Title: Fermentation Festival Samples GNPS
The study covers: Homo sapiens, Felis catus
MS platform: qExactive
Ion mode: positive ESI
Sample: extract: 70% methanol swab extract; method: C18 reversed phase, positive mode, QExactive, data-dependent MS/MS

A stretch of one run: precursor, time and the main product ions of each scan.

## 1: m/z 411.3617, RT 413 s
105.0701 | 0.164
107.0856 | 0.291
109.1014 | 0.443
119.0856 | 0.216
121.1011 | 0.317
123.1170 | 0.182
133.1010 | 0.256
135.1166 | 0.279
145.1006 | 0.176
147.1163 | 0.207
149.1324 | 0.157
157.1009 | 0.242
159.1166 | 0.304
161.1326 | 0.199
201.1636 | 0.205
253.1945 | 0.170
393.3521 | 0.651
411.3645 | 1.000

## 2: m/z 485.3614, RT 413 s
107.0858 | 0.095
109.1013 | 0.327
121.1013 | 0.110
123.1168 | 0.373
133.1011 | 0.116
135.1168 | 0.105
137.1323 | 0.860
149.1323 | 0.144
161.1322 | 0.131
173.1322 | 0.116
179.1791 | 0.122
191.1787 | 0.154
201.1635 | 0.145
245.1531 | 0.176
247.1691 | 0.148
351.3037 | 0.110
425.3413 | 0.402
485.3603 | 1.000

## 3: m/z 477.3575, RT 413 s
109.1016 | 0.130
111.1174 | 0.106
133.1009 | 0.097
135.1170 | 0.089
177.0904 | 0.110
191.1069 | 0.089
213.1629 | 0.086
231.1376 | 0.092
259.1713 | 0.113
273.1843 | 0.133
353.3201 | 0.238
365.1801 | 0.098
367.3370 | 0.098
399.3251 | 1.000
413.3406 | 0.980
431.3509 | 0.260
441.3339 | 0.093
459.3455 | 0.145

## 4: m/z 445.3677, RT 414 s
107.0858 | 0.249
109.1013 | 0.318
121.1012 | 0.266
123.1169 | 0.249
133.1010 | 0.234
135.1168 | 0.317
145.1010 | 0.295
147.1166 | 0.242
149.1324 | 0.241
159.1166 | 0.240
163.1479 | 0.226
173.0958 | 0.263
275.2725 | 0.212
381.3520 | 0.310
385.3462 | 0.302
409.3461 | 0.554
427.3566 | 1.000
445.3719 | 0.937

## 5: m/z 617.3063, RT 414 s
177.0285 | 0.110
179.0674 | 0.355
259.0335 | 0.584
269.1354 | 0.708
275.0284 | 0.187
315.0959 | 1.000
317.1733 | 0.138
319.1852 | 0.132
331.0900 | 0.248
333.1076 | 0.126
333.2477 | 0.163
351.1392 | 0.132
389.1691 | 0.502
487.1689 | 0.055
515.2357 | 0.226
543.2333 | 0.221
561.2431 | 0.153
617.3047 | 0.457

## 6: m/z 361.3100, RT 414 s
105.0702 | 0.277
107.0857 | 0.457
109.1014 | 0.666
119.0855 | 0.414
121.1013 | 0.475
123.1168 | 0.329
133.1011 | 0.579
135.1167 | 0.421
147.1166 | 0.513
149.1323 | 0.388
161.1322 | 1.000
163.1478 | 0.278
175.1479 | 0.400
189.1633 | 0.409
203.1792 | 0.316
221.1536 | 0.236
301.2882 | 0.435
333.2474 | 0.299

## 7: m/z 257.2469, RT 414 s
101.0602 | 0.156
103.0756 | 1.000
107.0855 | 0.199
109.1015 | 0.257
111.0805 | 0.088
117.0911 | 0.349
121.1015 | 0.173
123.1169 | 0.103
125.0962 | 0.159
131.1065 | 0.131
135.1166 | 0.165
139.1115 | 0.098
140.0681 | 0.098
145.1222 | 0.143
149.1324 | 0.128
163.1476 | 0.086
187.1689 | 0.112
257.2466 | 0.376

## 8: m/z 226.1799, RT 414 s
105.0700 | 0.077
107.0858 | 0.528
109.0651 | 0.068
109.1015 | 0.133
111.0805 | 0.112
117.0699 | 0.078
121.1012 | 0.235
131.0855 | 0.467
135.0802 | 0.070
145.1008 | 0.084
147.1167 | 0.158
149.1323 | 0.287
163.1479 | 0.360
173.1322 | 1.000
180.1744 | 0.185
191.1426 | 0.172
209.1534 | 0.213
226.1799 | 0.310

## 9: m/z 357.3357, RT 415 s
107.0858 | 0.549
109.1014 | 0.657
111.0807 | 0.396
111.1170 | 0.401
121.1012 | 0.869
123.1169 | 0.361
125.0961 | 0.380
135.1167 | 1.000
137.1324 | 0.182
139.1116 | 0.482
149.1323 | 0.823
153.1272 | 0.378
163.1478 | 0.574
167.1430 | 0.254
177.1634 | 0.430
191.1793 | 0.245
205.1945 | 0.234
303.3040 | 0.392

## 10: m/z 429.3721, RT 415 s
105.0700 | 0.255
107.0858 | 0.301
109.1014 | 0.412
121.1012 | 0.271
123.1168 | 0.265
133.1011 | 0.263
135.1167 | 0.300
145.1009 | 0.304
147.1167 | 0.351
149.1324 | 0.212
157.1010 | 0.360
159.1167 | 0.359
161.1321 | 0.257
239.1789 | 0.245
253.1947 | 0.367
383.3681 | 0.245
393.3513 | 1.000
411.3633 | 0.636

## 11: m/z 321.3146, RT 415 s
107.0858 | 0.241
109.1014 | 0.696
111.0807 | 0.067
111.1170 | 0.452
121.1012 | 0.502
123.1168 | 0.456
125.1324 | 0.130
135.1167 | 0.533
137.1323 | 0.191
149.1324 | 0.372
151.1481 | 0.119
163.1479 | 0.215
177.1637 | 0.180
191.1791 | 0.108
205.1947 | 0.086
233.2260 | 0.077
303.3040 | 0.676
321.3145 | 1.000

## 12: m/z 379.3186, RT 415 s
107.0858 | 0.647
109.1013 | 0.836
121.1011 | 0.685
123.1168 | 0.508
133.1009 | 0.655
135.1168 | 0.671
147.1167 | 0.607
149.1322 | 0.427
157.1011 | 1.000
161.1322 | 0.954
163.1480 | 0.439
175.1479 | 0.448
177.1637 | 0.478
189.1637 | 0.557
203.1790 | 0.416
221.1535 | 0.686
301.2888 | 0.751
361.3103 | 0.691

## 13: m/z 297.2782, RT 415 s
107.0857 | 0.517
109.1014 | 0.572
111.0807 | 0.258
111.1169 | 0.298
121.1012 | 0.796
123.1169 | 0.301
125.0961 | 0.193
135.1167 | 1.000
137.1324 | 0.122
139.1118 | 0.193
149.1323 | 0.593
153.1272 | 0.265
163.1479 | 0.395
177.1637 | 0.222
183.1378 | 0.217
191.1789 | 0.141
247.2415 | 0.354
265.2525 | 0.158

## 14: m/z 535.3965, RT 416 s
211.0938 | 0.071
235.1299 | 0.401
317.2068 | 0.096
335.2186 | 1.000
434.3100 | 0.077
467.3505 | 0.079
493.3264 | 0.044
494.3315 | 0.581
535.3941 | 0.332

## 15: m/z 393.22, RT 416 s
307.1347 | 0.102
309.1503 | 0.284
311.1654 | 0.158
327.1609 | 0.277
329.1765 | 1.000
347.1870 | 0.554
365.1985 | 0.043

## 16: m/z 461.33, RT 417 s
107.0860 | 0.516
109.1014 | 0.859
111.1170 | 0.613
123.1168 | 0.497
135.1169 | 0.631
189.0906 | 0.623
243.1376 | 0.843
257.1531 | 0.637
261.1479 | 0.859
271.1689 | 0.470
285.1841 | 0.517
289.1784 | 0.500
317.2086 | 0.485
383.2939 | 0.954
397.3042 | 0.602
401.3032 | 0.809
415.3178 | 1.000
443.3077 | 0.706

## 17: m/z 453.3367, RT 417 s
107.0857 | 0.510
109.1014 | 0.668
119.0855 | 0.451
121.1012 | 1.000
123.1169 | 0.288
133.1010 | 0.382
135.1166 | 0.341
147.1165 | 0.262
161.1321 | 0.233
163.1478 | 0.250
177.1633 | 0.211
191.1788 | 0.249
203.1791 | 0.864
217.1944 | 0.268
249.1479 | 0.189
263.1629 | 0.230
357.2416 | 0.496
435.3252 | 0.320

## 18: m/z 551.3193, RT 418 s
133.0852 | 0.013
203.1393 | 0.013
313.2034 | 0.056
331.2133 | 0.023
351.2120 | 0.046
393.1867 | 0.015
421.1797 | 0.047
449.2500 | 0.298
451.2664 | 0.072
453.3560 | 0.013
477.2464 | 0.197
495.2562 | 0.078
533.3818 | 0.036
551.3146 | 1.000

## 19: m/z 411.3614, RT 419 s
107.0857 | 0.349
109.1013 | 0.522
121.1012 | 0.388
123.1168 | 0.474
133.1011 | 0.276
135.1168 | 0.347
137.1323 | 1.000
145.1008 | 0.257
147.1164 | 0.330
149.1325 | 0.291
157.1008 | 0.342
159.1167 | 0.336
161.1321 | 0.275
191.1789 | 0.238
243.2100 | 0.272
253.1939 | 0.245
393.3519 | 0.804
411.3619 | 0.823

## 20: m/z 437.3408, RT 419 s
107.0856 | 0.147
109.1014 | 0.254
119.0856 | 0.173
121.1013 | 0.495
123.1169 | 0.200
133.1012 | 0.137
135.1166 | 0.163
145.1008 | 0.147
159.1167 | 0.162
171.1164 | 0.154
185.1325 | 0.141
217.1947 | 0.233
227.1788 | 0.137
311.2726 | 1.000
323.2717 | 0.296
324.2805 | 0.803
419.3316 | 0.171
437.3431 | 0.593

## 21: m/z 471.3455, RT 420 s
107.0859 | 0.234
109.1014 | 0.323
121.1012 | 0.322
123.1169 | 0.214
133.1012 | 0.142
135.1165 | 0.203
137.1323 | 0.155
149.1322 | 0.136
161.1319 | 0.222
163.1473 | 0.107
191.1792 | 0.128
203.1792 | 0.182
217.1943 | 0.155
411.3259 | 0.113
425.3408 | 0.200
435.3235 | 0.174
453.3347 | 0.420
471.3493 | 1.000

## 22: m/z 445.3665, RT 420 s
107.0857 | 0.213
109.1015 | 0.220
121.1011 | 0.188
123.0805 | 1.000
123.1168 | 0.150
133.1011 | 0.170
135.0804 | 0.179
135.1167 | 0.180
147.1168 | 0.177
149.1322 | 0.169
151.0752 | 0.508
159.1166 | 0.169
169.0861 | 0.169
191.1065 | 0.275
287.1996 | 0.153
331.2990 | 0.173
409.3464 | 0.276
427.3580 | 0.377

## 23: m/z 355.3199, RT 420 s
107.0859 | 0.110
109.1014 | 1.000
111.1170 | 0.616
113.0960 | 0.133
121.1011 | 0.285
123.1168 | 0.683
125.1328 | 0.126
133.1012 | 0.107
135.1168 | 0.259
137.1320 | 0.237
147.1165 | 0.154
149.1326 | 0.221
151.1480 | 0.184
161.1321 | 0.141
163.1480 | 0.132
175.1477 | 0.123
301.2897 | 0.154
319.2985 | 0.234

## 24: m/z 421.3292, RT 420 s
107.0857 | 0.262
109.1014 | 0.360
121.1012 | 0.383
123.1167 | 0.255
133.1012 | 0.202
135.1167 | 0.814
147.1164 | 0.234
149.1323 | 0.264
163.1479 | 0.252
181.1219 | 0.218
199.1479 | 0.269
221.1531 | 0.202
235.1685 | 0.363
245.1531 | 0.251
275.2727 | 1.000
339.3037 | 0.207
375.3254 | 0.449
385.3086 | 0.228

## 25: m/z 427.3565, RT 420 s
107.0857 | 0.261
109.1013 | 0.463
121.1012 | 0.325
123.1169 | 0.246
133.1010 | 0.216
135.1166 | 0.278
137.0962 | 0.215
145.1011 | 0.206
147.1167 | 0.242
149.1324 | 0.239
159.1165 | 0.237
161.1324 | 0.209
173.0959 | 0.248
191.1792 | 0.273
269.1893 | 0.304
391.3350 | 0.293
409.3467 | 0.813
427.3595 | 1.000

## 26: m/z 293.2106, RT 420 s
107.0857 | 0.052
109.1014 | 0.048
119.0856 | 0.066
121.1012 | 0.071
123.0804 | 0.055
133.1010 | 0.061
145.1011 | 0.060
147.1163 | 0.046
149.0961 | 0.085
151.1115 | 1.000
159.1165 | 0.063
161.0960 | 0.051
163.1115 | 0.181
165.1271 | 0.061
177.1268 | 0.133
223.1324 | 0.150
275.2003 | 0.123
293.2107 | 0.313

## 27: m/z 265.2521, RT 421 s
107.0858 | 0.235
109.1014 | 0.516
111.0806 | 0.101
111.1170 | 0.269
121.1012 | 0.588
123.1169 | 0.249
125.0960 | 0.068
135.1167 | 0.607
137.1323 | 0.121
139.1113 | 0.062
149.1323 | 0.406
151.1479 | 0.122
163.1479 | 0.249
165.1637 | 0.104
177.1636 | 0.167
191.1792 | 0.105
247.2416 | 0.639
265.2520 | 1.000

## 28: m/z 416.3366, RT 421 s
109.1014 | 0.144
113.0597 | 0.041
115.0755 | 0.085
123.1169 | 0.091
125.0597 | 1.000
137.1323 | 0.043
143.0701 | 0.659
239.2364 | 0.143

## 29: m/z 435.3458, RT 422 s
107.0857 | 0.227
109.1014 | 0.784
111.1169 | 0.202
119.0856 | 0.214
121.1011 | 0.293
123.1171 | 0.233
135.1166 | 0.327
161.1322 | 0.238
207.0990 | 0.385
259.1683 | 0.415
287.1992 | 0.188
301.2905 | 0.225
321.2397 | 0.193
371.3306 | 0.228
389.3420 | 0.197
399.3249 | 1.000
417.3348 | 0.259
435.3445 | 0.599

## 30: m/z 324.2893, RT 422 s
107.0858 | 0.354
109.1014 | 0.458
111.0806 | 0.286
111.1170 | 0.323
121.1012 | 0.648
123.1168 | 0.254
125.0961 | 0.381
135.1167 | 0.855
139.1115 | 0.454
149.1323 | 0.762
153.1272 | 0.397
163.1479 | 0.577
167.1427 | 0.278
177.1635 | 0.433
181.1584 | 0.237
191.1792 | 0.365
247.2415 | 1.000
265.2521 | 0.543

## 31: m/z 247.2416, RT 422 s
107.0857 | 0.347
109.1013 | 0.274
121.1012 | 0.653
123.1169 | 0.135
124.0870 | 0.445
135.1167 | 0.610
137.1322 | 0.091
149.1324 | 0.545
151.1478 | 0.068
163.1479 | 0.385
165.1635 | 0.066
177.1637 | 0.243
187.1479 | 0.039
191.1793 | 0.137
205.1952 | 0.081
229.1947 | 0.031
247.2416 | 1.000

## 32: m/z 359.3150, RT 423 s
107.0859 | 0.040
109.1015 | 1.000
111.1170 | 0.423
123.1170 | 0.471
125.1326 | 0.124
135.1169 | 0.060
137.1322 | 0.201
149.1325 | 0.057
151.1481 | 0.058
285.2780 | 0.146
341.3058 | 0.832

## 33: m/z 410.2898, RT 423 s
105.0338 | 0.106
149.0596 | 0.965
227.2003 | 1.000

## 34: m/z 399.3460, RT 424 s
109.1013 | 0.111
115.0755 | 0.156
117.0547 | 1.000
123.1167 | 0.056
125.0598 | 0.164
143.0699 | 0.082

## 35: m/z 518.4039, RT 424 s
107.0858 | 0.046
109.1012 | 0.074
125.0961 | 0.334
153.0904 | 0.041
171.1013 | 0.145
189.1119 | 0.516
227.1273 | 0.695
239.2368 | 0.062
245.1379 | 0.499
257.2464 | 0.046
313.2731 | 1.000
483.3672 | 0.240

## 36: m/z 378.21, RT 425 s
257.0830 | 0.041
333.1507 | 0.123
335.1661 | 0.787
337.1818 | 0.913
353.1770 | 0.136
355.1925 | 1.000

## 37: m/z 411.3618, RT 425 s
105.0700 | 0.102
107.0859 | 0.121
109.1012 | 0.174
121.1013 | 0.143
133.1009 | 0.130
135.1169 | 0.141
145.1008 | 0.107
147.1164 | 0.124
149.0591 | 0.115
149.1322 | 0.113
157.1014 | 0.147
159.1167 | 0.181
161.1321 | 0.104
175.1114 | 0.105
228.2035 | 0.139
253.1937 | 0.096
393.3524 | 0.336
411.3644 | 1.000

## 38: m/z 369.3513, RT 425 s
105.0702 | 0.182
107.0858 | 0.224
109.1014 | 0.624
119.0856 | 0.205
121.1013 | 0.214
123.1169 | 0.264
133.1011 | 0.252
135.1167 | 0.658
147.1166 | 0.993
149.1323 | 0.329
161.1322 | 0.895
175.1479 | 0.375
189.1637 | 0.214
203.1793 | 0.162
215.1793 | 0.292
243.2102 | 0.222
259.2415 | 0.205
369.3510 | 1.000

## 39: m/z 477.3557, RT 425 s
107.0858 | 0.395
109.1016 | 0.562
111.1169 | 0.363
133.1010 | 0.470
135.1169 | 0.742
149.1318 | 0.469
163.1480 | 0.636
177.1638 | 0.395
187.0751 | 0.452
275.2728 | 0.921
367.3342 | 0.461
377.3193 | 0.415
385.3434 | 0.542
395.3300 | 1.000
413.3408 | 0.485
423.3249 | 0.874
441.3356 | 0.440
459.3439 | 0.430

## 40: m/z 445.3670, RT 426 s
107.0857 | 0.638
109.1014 | 0.631
111.1170 | 0.381
119.0855 | 0.404
121.1012 | 0.570
123.1170 | 0.409
133.1012 | 0.422
135.1167 | 0.580
145.1010 | 0.508
147.1166 | 0.611
149.1324 | 0.526
159.1167 | 0.521
161.1321 | 0.368
173.0958 | 0.445
191.1064 | 0.388
269.1895 | 0.599
409.3456 | 0.808
427.3567 | 1.000

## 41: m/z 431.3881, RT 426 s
105.0701 | 0.115
109.1013 | 0.155
121.1012 | 0.109
133.1011 | 0.148
135.1167 | 0.159
145.1010 | 0.123
147.1165 | 0.139
149.1323 | 0.116
159.1166 | 0.357
161.1323 | 0.135
173.1322 | 0.138
187.1479 | 0.131
201.1634 | 0.154
213.1634 | 0.152
241.1944 | 0.121
255.2102 | 0.117
395.3669 | 0.514
413.3775 | 1.000

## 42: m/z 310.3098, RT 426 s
100.0759 | 0.050
107.0855 | 0.053
109.1013 | 0.072
111.1169 | 0.115
114.0916 | 0.069
121.1013 | 0.075
135.1167 | 0.077
149.1324 | 0.074
163.1481 | 0.045
198.2214 | 0.045
212.2010 | 0.054
212.2368 | 0.052
226.2154 | 0.046
254.2478 | 0.056
268.2993 | 1.000
275.2733 | 0.072
293.2833 | 0.054
310.3097 | 0.457

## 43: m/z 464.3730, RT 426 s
107.0859 | 0.061
109.1012 | 0.079
111.1171 | 0.057
119.0857 | 0.041
121.1013 | 0.133
123.1169 | 0.067
135.1167 | 0.278
149.1322 | 0.079
163.1478 | 0.174
177.1636 | 0.143
191.1789 | 0.054
273.2579 | 0.047
275.2729 | 1.000
303.2670 | 0.047
319.2625 | 0.045
383.3293 | 0.095
401.3404 | 0.144
429.3321 | 0.066

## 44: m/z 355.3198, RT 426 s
105.0703 | 0.230
107.0858 | 0.281
109.1014 | 1.000
111.1170 | 0.483
119.0859 | 0.265
121.1010 | 0.396
123.1167 | 0.605
125.1323 | 0.126
133.1012 | 0.343
135.1165 | 0.324
137.1326 | 0.117
147.1163 | 0.353
149.1323 | 0.242
161.1320 | 0.239
165.1276 | 0.110
183.1744 | 0.222
301.2885 | 0.247
308.9001 | 0.322

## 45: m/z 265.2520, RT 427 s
107.0857 | 0.230
109.1013 | 0.467
111.0809 | 0.150
111.1168 | 0.203
121.1012 | 0.563
123.1170 | 0.148
135.1167 | 0.606
137.1326 | 0.164
149.1325 | 0.369
151.1471 | 0.057
153.1270 | 0.063
163.1474 | 0.273
165.1639 | 0.069
177.1631 | 0.089
191.1789 | 0.161
205.1956 | 0.046
247.2415 | 0.579
265.2520 | 1.000

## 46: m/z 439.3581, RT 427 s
107.0858 | 0.246
109.1014 | 0.589
119.0856 | 0.525
121.1012 | 0.579
123.1169 | 0.321
133.1012 | 0.261
135.1167 | 0.230
137.1324 | 0.218
159.1166 | 0.298
163.1479 | 0.211
173.1322 | 0.314
175.1480 | 0.280
191.1792 | 0.289
199.1478 | 0.237
217.1944 | 0.232
235.1688 | 0.379
421.3463 | 0.483
439.3576 | 1.000

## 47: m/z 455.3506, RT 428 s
109.1014 | 0.391
121.1012 | 0.259
123.1168 | 0.397
135.1167 | 0.219
137.1323 | 1.000
147.1167 | 0.250
149.1324 | 0.233
161.1323 | 0.264
187.1479 | 0.667
189.1635 | 0.233
191.1792 | 0.438
203.1793 | 0.204
215.1428 | 0.289
217.1585 | 0.230
377.3196 | 0.271
395.3305 | 0.420
437.3409 | 0.577
455.3526 | 0.334

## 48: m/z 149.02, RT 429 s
105.0338 | 0.600
107.0858 | 0.027
121.0285 | 0.171
121.1009 | 0.048
131.0492 | 0.047
149.0232 | 1.000

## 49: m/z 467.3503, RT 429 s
109.1014 | 0.426
119.0856 | 0.145
121.1013 | 0.202
123.1169 | 0.192
133.1011 | 0.182
145.1010 | 0.157
151.1116 | 0.380
159.1167 | 0.172
173.1323 | 0.188
175.1479 | 0.757
187.1479 | 1.000
189.1636 | 0.275
199.1479 | 0.179
201.1635 | 0.669
215.1789 | 0.188
269.2259 | 0.570
407.3304 | 0.224
467.3499 | 0.565

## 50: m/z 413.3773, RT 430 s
105.0701 | 0.137
107.0856 | 0.129
109.1014 | 0.189
123.1168 | 0.135
133.1013 | 0.198
135.1167 | 0.182
145.1013 | 0.130
147.1166 | 0.184
149.1320 | 0.126
159.1165 | 0.479
161.1322 | 0.213
173.1322 | 0.256
175.1488 | 0.129
187.1483 | 0.129
201.1632 | 0.171
213.1635 | 0.275
255.2093 | 0.170
395.3678 | 1.000

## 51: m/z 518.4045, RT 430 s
107.0858 | 0.061
109.1013 | 0.067
123.1169 | 0.051
125.0961 | 0.377
153.0909 | 0.041
171.1014 | 0.160
189.1118 | 0.522
227.1273 | 1.000
239.2373 | 0.045
245.1379 | 0.374
313.2731 | 0.478
477.3340 | 0.048
483.3671 | 0.508

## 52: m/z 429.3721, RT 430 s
105.0702 | 0.208
107.0858 | 0.241
109.1014 | 0.367
111.1170 | 0.219
121.1012 | 0.234
123.1169 | 0.253
133.1011 | 0.242
135.1167 | 0.257
145.1010 | 0.302
147.1166 | 0.266
149.1323 | 0.222
157.1012 | 0.287
159.1168 | 0.434
175.1117 | 0.224
253.1946 | 0.313
393.3512 | 1.000
411.3621 | 0.955
429.3734 | 0.986

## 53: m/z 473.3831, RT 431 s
106.0501 | 0.595
107.0856 | 0.491
109.1013 | 0.541
121.1013 | 0.186
123.1172 | 0.319
125.0959 | 0.949
135.1168 | 0.087
137.1325 | 0.092
143.1059 | 0.077
199.1325 | 0.222
217.1428 | 0.732
239.2369 | 0.112
313.2729 | 1.000
319.2231 | 0.084
409.3474 | 0.085
427.3553 | 0.193
437.3392 | 0.191
455.3727 | 0.493

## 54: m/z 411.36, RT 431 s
107.0858 | 0.181
109.1013 | 0.245
121.1013 | 0.199
123.1170 | 0.172
133.1012 | 0.167
135.1168 | 0.158
145.1010 | 0.218
147.1166 | 0.212
157.1010 | 0.288
159.1167 | 0.378
161.1322 | 0.186
173.1323 | 0.183
185.1322 | 0.150
199.1478 | 0.147
211.1476 | 0.157
253.1947 | 0.225
393.3513 | 0.809
411.3625 | 1.000

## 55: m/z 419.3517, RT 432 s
105.0703 | 0.602
107.0858 | 0.292
109.1016 | 0.409
119.0854 | 0.326
121.1014 | 0.298
123.1168 | 0.204
133.1010 | 0.536
135.1168 | 0.372
145.1009 | 0.235
147.1164 | 0.437
161.1324 | 0.452
163.1120 | 0.268
175.1480 | 0.289
189.1638 | 0.275
273.2572 | 1.000
383.3293 | 0.279
401.3391 | 0.301
419.3548 | 0.197

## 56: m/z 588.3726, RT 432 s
165.0181 | 0.081
190.9974 | 0.129
209.0078 | 0.363
237.0026 | 1.000
255.0131 | 0.673

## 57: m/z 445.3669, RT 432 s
107.0858 | 0.454
109.1014 | 0.463
121.1012 | 0.394
123.1169 | 0.313
135.1168 | 0.320
145.1010 | 0.456
147.1166 | 0.318
159.1167 | 0.357
173.0961 | 0.322
251.1790 | 0.312
255.1742 | 0.327
269.1895 | 0.538
273.1842 | 0.291
287.2001 | 0.704
391.3352 | 0.472
409.3456 | 0.743
427.3564 | 1.000
445.3687 | 0.452

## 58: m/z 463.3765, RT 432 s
107.0855 | 0.355
109.1010 | 0.387
111.1166 | 0.234
121.1005 | 0.309
131.0856 | 0.176
133.1007 | 0.283
137.0586 | 0.358
139.0746 | 0.337
151.0748 | 0.228
167.0692 | 0.412
177.0905 | 0.912
179.0698 | 0.466
275.2717 | 0.235
319.2253 | 0.472
403.3538 | 0.416
417.3306 | 0.283
427.3539 | 0.424
445.3678 | 1.000

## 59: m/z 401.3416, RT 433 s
105.0699 | 0.197
107.0858 | 0.306
109.1017 | 0.412
111.1172 | 0.197
121.1012 | 0.363
123.1170 | 0.197
133.1011 | 0.269
135.1167 | 0.696
145.1015 | 0.189
147.1167 | 0.269
149.1325 | 0.211
159.1169 | 0.237
163.1483 | 0.284
177.1632 | 0.173
275.2727 | 0.514
365.3202 | 0.677
383.3303 | 1.000
401.3419 | 0.884

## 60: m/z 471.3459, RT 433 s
107.0858 | 0.270
109.1015 | 0.382
121.1013 | 0.454
123.1169 | 0.293
133.1007 | 0.168
135.1166 | 0.276
137.1324 | 0.229
147.1166 | 0.211
149.1328 | 0.215
159.1167 | 0.160
161.1323 | 0.255
175.1482 | 0.200
189.1635 | 0.162
217.1945 | 0.170
231.2104 | 1.000
395.3641 | 0.164
453.3325 | 0.175
471.3472 | 0.803

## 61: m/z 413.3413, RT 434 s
105.0702 | 0.065
107.0858 | 0.200
109.1014 | 0.232
111.1171 | 0.112
121.1013 | 0.315
123.1170 | 0.119
133.1012 | 0.133
135.1168 | 0.848
137.1324 | 0.088
147.1165 | 0.088
149.1324 | 0.282
159.1168 | 0.134
163.1480 | 0.449
177.1636 | 0.258
191.1794 | 0.115
275.2729 | 1.000
395.3709 | 0.181
413.3380 | 0.165

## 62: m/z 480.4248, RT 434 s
133.0859 | 1.000
151.0960 | 0.084
177.1119 | 0.181
195.1221 | 0.063
223.1304 | 0.151
224.1336 | 0.128
239.1486 | 0.131
427.3573 | 0.053
445.3673 | 0.060

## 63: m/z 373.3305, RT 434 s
105.0701 | 0.056
109.1014 | 1.000
111.1175 | 0.523
123.1166 | 0.555
125.1323 | 0.078
128.8795 | 0.054
137.1327 | 0.365
147.1187 | 0.051
165.1639 | 0.059
172.0702 | 0.055
173.1321 | 0.073
187.0777 | 0.053
253.8014 | 0.059
299.2943 | 0.115
355.3203 | 0.769

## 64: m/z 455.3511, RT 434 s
107.0857 | 0.151
109.1014 | 0.368
121.1013 | 0.216
123.1169 | 0.155
133.1012 | 0.119
135.1165 | 0.167
137.1328 | 0.097
149.1323 | 0.120
163.1483 | 0.106
189.1635 | 0.098
203.1786 | 0.120
205.1952 | 0.180
217.1582 | 0.244
217.1941 | 0.125
395.3300 | 0.250
409.3490 | 0.103
437.3409 | 1.000
455.3495 | 0.846

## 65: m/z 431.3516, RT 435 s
107.0857 | 0.152
109.1014 | 0.319
111.1171 | 0.133
121.1012 | 0.289
123.1167 | 0.155
133.1012 | 0.162
135.1167 | 0.558
145.1009 | 0.142
147.1166 | 0.121
149.1324 | 0.191
163.1477 | 0.352
177.1637 | 0.191
269.1895 | 0.159
275.2729 | 1.000
287.2011 | 0.195
367.3368 | 0.142
395.3246 | 0.181
413.3368 | 0.338

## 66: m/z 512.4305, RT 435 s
109.1013 | 0.050
110.0966 | 0.094
111.0804 | 0.051
120.0810 | 0.091
121.0648 | 0.094
126.0915 | 0.235
138.0912 | 1.000
139.0751 | 0.158
156.1017 | 0.735
174.1123 | 0.304
175.1483 | 0.052
201.1635 | 0.042
203.1794 | 0.050
476.4098 | 0.053
494.4198 | 0.571
512.4329 | 0.327

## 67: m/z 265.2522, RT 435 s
107.0857 | 0.357
109.1015 | 0.620
111.0806 | 0.115
111.1170 | 0.295
121.1013 | 0.702
123.1168 | 0.303
135.1167 | 0.695
137.1328 | 0.116
139.1121 | 0.063
149.1326 | 0.384
151.1480 | 0.062
163.1479 | 0.370
165.1635 | 0.057
177.0905 | 0.107
177.1635 | 0.233
191.1796 | 0.161
247.2414 | 0.854
265.2522 | 1.000

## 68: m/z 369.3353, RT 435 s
105.0701 | 0.080
107.0857 | 0.061
109.1014 | 1.000
111.1171 | 0.495
119.0856 | 0.145
121.1012 | 0.203
123.1169 | 0.475
125.0962 | 0.068
125.1326 | 0.080
133.1014 | 0.164
135.1167 | 0.274
137.1324 | 0.241
147.1167 | 0.179
149.1326 | 0.191
161.1317 | 0.068
163.1478 | 0.082
175.1478 | 0.076
333.3141 | 0.163

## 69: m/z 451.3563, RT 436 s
107.0858 | 0.250
109.1014 | 0.385
121.1012 | 0.301
123.1169 | 0.253
133.1011 | 0.221
135.1167 | 0.217
137.1323 | 0.291
175.1479 | 0.345
177.1635 | 0.243
187.1479 | 0.966
189.1636 | 0.308
201.1635 | 1.000
203.1792 | 0.537
213.1633 | 0.221
215.1790 | 0.296
239.1789 | 0.233
241.1947 | 0.329
391.3351 | 0.589

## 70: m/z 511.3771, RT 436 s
107.0857 | 0.235
109.1014 | 0.352
119.0856 | 0.365
121.1013 | 0.276
133.1011 | 0.417
135.1167 | 0.203
147.1166 | 0.421
161.1322 | 0.328
173.1323 | 0.220
175.1479 | 0.794
177.1636 | 0.184
187.1479 | 0.601
189.1636 | 0.503
201.1635 | 0.643
203.1792 | 1.000
215.1793 | 0.273
229.1948 | 0.188
391.3351 | 0.315

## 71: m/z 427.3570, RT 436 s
107.0858 | 0.312
109.1014 | 1.000
121.1012 | 0.574
123.1168 | 0.329
133.1011 | 0.186
135.1167 | 0.417
137.1324 | 0.224
147.1167 | 0.195
149.1323 | 0.474
153.0908 | 0.196
163.1478 | 0.188
167.1063 | 0.163
203.1792 | 0.183
205.1948 | 0.894
217.1948 | 0.241
231.2103 | 0.269
409.3460 | 0.233
427.3570 | 0.561

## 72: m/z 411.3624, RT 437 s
107.0857 | 0.281
109.1014 | 0.468
121.1012 | 0.309
123.1169 | 0.317
133.1011 | 0.301
135.1166 | 0.258
145.1010 | 0.250
147.1165 | 0.301
149.1323 | 0.255
157.1010 | 0.258
159.1166 | 0.545
161.1321 | 0.459
173.1322 | 0.426
187.1478 | 0.208
199.1479 | 0.211
253.1942 | 0.212
393.3513 | 0.822
411.3622 | 1.000

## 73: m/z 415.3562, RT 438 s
105.0703 | 0.338
107.0861 | 0.333
109.1013 | 0.663
121.1011 | 0.299
123.1172 | 0.348
131.0856 | 0.265
133.1014 | 0.290
135.1168 | 0.385
145.1008 | 0.250
147.1167 | 0.316
149.1323 | 0.247
157.1012 | 0.290
159.1170 | 0.370
163.1480 | 0.247
173.1322 | 0.276
379.3351 | 0.686
397.3452 | 1.000
415.3584 | 0.809

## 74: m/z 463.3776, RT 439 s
107.0858 | 0.165
109.1015 | 0.212
117.0547 | 0.195
123.1171 | 0.214
135.1169 | 0.143
145.1011 | 0.200
147.1163 | 0.186
149.1324 | 0.122
159.1167 | 0.215
161.1324 | 0.149
199.1477 | 0.130
227.1791 | 0.162
241.1947 | 0.189
381.3510 | 1.000
391.3364 | 0.136
399.3626 | 0.411
409.3463 | 0.348
427.3565 | 0.388
